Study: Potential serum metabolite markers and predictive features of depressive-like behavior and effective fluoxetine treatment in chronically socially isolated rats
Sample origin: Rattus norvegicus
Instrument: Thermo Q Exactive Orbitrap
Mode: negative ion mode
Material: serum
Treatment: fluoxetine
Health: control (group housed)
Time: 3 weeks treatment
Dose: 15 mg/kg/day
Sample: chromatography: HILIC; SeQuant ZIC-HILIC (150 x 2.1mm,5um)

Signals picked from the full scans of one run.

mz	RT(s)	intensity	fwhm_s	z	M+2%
458.772	639	4.8e4	17	-	-
510.829	639	4.5e4	13	-	-
89.035	639	4.5e4	20	-	-
554.836	639	4.5e4	17	-	-
626.696	639	4.3e4	13	-	-
534.791	639	4.0e4	13	-	-
426.868	639	3.9e4	13	-	-
638.799	639	3.8e4	13	-	-
84.970	639	3.0e4	13	-	-
112.017	639	2.8e4	23	-	-
762.713	639	2.6e4	17	-	-
784.679	639	2.6e4	17	-	-
342.907	639	2.6e4	17	-	-
128.954	643	2.8e5	20	-	-
364.870	643	1.5e5	20	-	-
128.953	643	1.4e5	20	-	-
448.831	643	9.7e4	20	-	-
676.755	643	5.8e4	17	-	-
128.951	643	5.4e4	17	-	-
145.951	643	5.4e4	23	-	-
594.792	643	5.0e4	13	-	-
302.952	643	3.0e4	20	-	-
245.114	646	1.5e5	10	-	-
92.008	646	4.3e4	56	-	-
263.097	649	9.3e4	20	-	-
95.977	649	6.5e4	10	-	-
138.032	649	2.6e4	13	-	-
103.041	653	4.6e5	117	-	-
754.825	653	1.7e5	10	2	-
600.294	653	1.1e5	10	-	-
159.078	653	9.1e4	10	-	-
290.065	653	8.8e4	13	-	-
187.073	653	7.7e4	10	-	-
263.017	653	4.2e4	16	-	-
117.930	653	3.6e4	49	-	-
174.957	653	2.8e4	19	-	-
217.013	653	2.7e4	16	-	-
251.077	653	1.9e4	16	-	-
96.961	653	1.9e4	19	-	-
113.037	653	1.4e4	13	-	-
163.062	653	1.3e4	16	-	-
564.330	653	1.2e4	16	-	-
194.925	653	1.2e4	16	-	-
121.006	653	1.0e4	16	-	-
145.015	653	1.0e4	16	-	-
194.039	653	8.5e3	16	-	-
245.125	656	5.4e5	13	-	-
89.022	656	3.0e5	36	-	-
132.068	656	2.3e5	13	-	-
115.053	656	2.2e5	10	-	-
115.922	656	1.2e5	42	-	-
146.940	656	6.6e4	23	-	-
66.010	656	6.3e4	16	-	-
89.035	656	4.2e4	19	-	-
646.787	656	3.8e4	10	-	-
115.005	656	2.8e4	16	-	-
150.999	656	2.8e4	52	-	-
94.005	656	1.8e4	16	-	-
134.001	656	1.8e4	16	-	-
140.011	656	1.5e4	13	-	-
189.932	656	1.5e4	16	-	-
118.928	656	1.4e4	13	-	-
148.045	656	1.4e4	16	-	-
136.041	656	1.1e4	13	-	-
135.077	656	9.0e3	16	-	-
120.040	656	8.7e3	16	-	-
149.046	659	5.4e5	23	-	-
697.311	659	4.5e5	13	2	-
133.015	659	1.9e5	19	-	-
289.973	659	1.2e5	16	1	-
247.044	659	1.1e5	16	-	-
89.003	659	8.2e4	78	-	-
203.018	659	8.0e4	26	-	-
290.088	659	4.6e4	16	-	-
201.958	659	2.9e4	16	-	-
120.902	659	2.0e4	16	-	-
82.030	659	1.5e4	16	-	-
145.925	659	1.5e4	16	-	-
194.083	659	1.2e4	13	-	-
209.056	659	1.1e4	16	-	-
303.989	659	9.6e3	13	-	-
185.119	659	9.0e3	16	-	-
180.067	659	8.8e3	16	-	-
243.968	662	4.5e5	19	-	-
269.088	662	4.1e5	19	1	-
61.988	662	2.2e5	16	-	-
215.033	662	2.1e5	16	1	-
132.869	662	1.7e5	10	-	-
231.932	662	1.5e5	19	-	-
190.929	662	1.5e5	23	-	-
99.927	662	1.4e5	19	-	-
134.866	662	1.2e5	16	-	-
98.950	662	8.4e4	13	-	-
300.039	662	7.8e4	10	-	-
155.875	662	7.4e4	16	-	-
131.047	662	6.7e4	23	-	-
83.025	662	6.6e4	19	-	-
96.010	662	6.0e4	19	-	-
174.003	662	5.0e4	13	-	-
157.873	662	3.6e4	16	-	-
